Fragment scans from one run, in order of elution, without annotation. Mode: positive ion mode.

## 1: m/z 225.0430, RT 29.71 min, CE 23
Dominant [> 50 %]: 225.043. Major [20–50 %]: 77.014 / 147.159 / 165.850 / 202.066 / 207.257.

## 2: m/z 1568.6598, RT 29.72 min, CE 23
Dominant [> 50 %]: 314.489 / 323.230 / 323.255 / 415.237 / 466.104 / 544.121 / 730.971 / 855.932 / 1360.125 / 1461.312.

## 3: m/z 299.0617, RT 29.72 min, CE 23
Dominant [> 50 %]: 50.312 / 69.707 / 74.291 / 82.240 / 129.502 / 144.608 / 216.311 / 243.982.

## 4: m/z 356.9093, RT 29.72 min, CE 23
Dominant [> 50 %]: 68.157 / 81.255 / 103.477 / 108.747 / 133.646 / 155.923.

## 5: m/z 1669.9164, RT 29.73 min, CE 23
Dominant [> 50 %]: 163.368 / 164.170 / 180.507 / 183.724 / 202.066 / 238.070 / 293.108 / 305.593 / 337.011 / 532.506 / 664.892 / 750.595 / 1575.614.

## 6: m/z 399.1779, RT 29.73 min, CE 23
Dominant [> 50 %]: 399.178. Trace [≤ 5 %]: 51.224 / 53.133 / 88.978 / 102.563 / 120.869 / 140.692 / 218.631 / 237.349 / 260.628.

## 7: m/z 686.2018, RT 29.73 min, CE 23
Dominant [> 50 %]: 431.088 / 432.088. Major [20–50 %]: 136.167 / 357.068 / 358.068 / 361.028 / 403.301 / 429.087 / 430.089 / 439.912. Minor [5–20 %]: 119.904 / 185.023 / 362.026.

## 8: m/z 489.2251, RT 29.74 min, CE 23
Dominant [> 50 %]: 489.225. Minor [5–20 %]: 76.040 / 189.046 / 221.796 / 342.369 / 417.924.

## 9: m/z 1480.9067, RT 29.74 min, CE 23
Dominant [> 50 %]: 163.168 / 218.490 / 279.156 / 635.298.

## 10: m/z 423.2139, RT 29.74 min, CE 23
Dominant [> 50 %]: 423.214. Minor [5–20 %]: 112.021 / 121.940 / 155.142 / 190.891 / 200.817 / 224.920 / 235.257 / 294.760 / 397.984 / 407.450 / 416.506.

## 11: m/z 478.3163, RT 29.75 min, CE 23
Dominant [> 50 %]: 52.098 / 79.234 / 85.743 / 98.187 / 115.589 / 127.612 / 143.156 / 160.027 / 169.827.

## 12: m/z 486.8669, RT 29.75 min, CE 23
Dominant [> 50 %]: 150.856 / 161.207 / 218.018 / 259.160 / 358.378 / 437.920.

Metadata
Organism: Homo sapiens
MS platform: Thermo Orbitrap Exploris 240
Material: cultured fibroblast cells
Time: 24 hours post infection
Strain: HFF-hTERT fibroblasts
Treatment: HCMV infection (TB40/E-GFP)
Sample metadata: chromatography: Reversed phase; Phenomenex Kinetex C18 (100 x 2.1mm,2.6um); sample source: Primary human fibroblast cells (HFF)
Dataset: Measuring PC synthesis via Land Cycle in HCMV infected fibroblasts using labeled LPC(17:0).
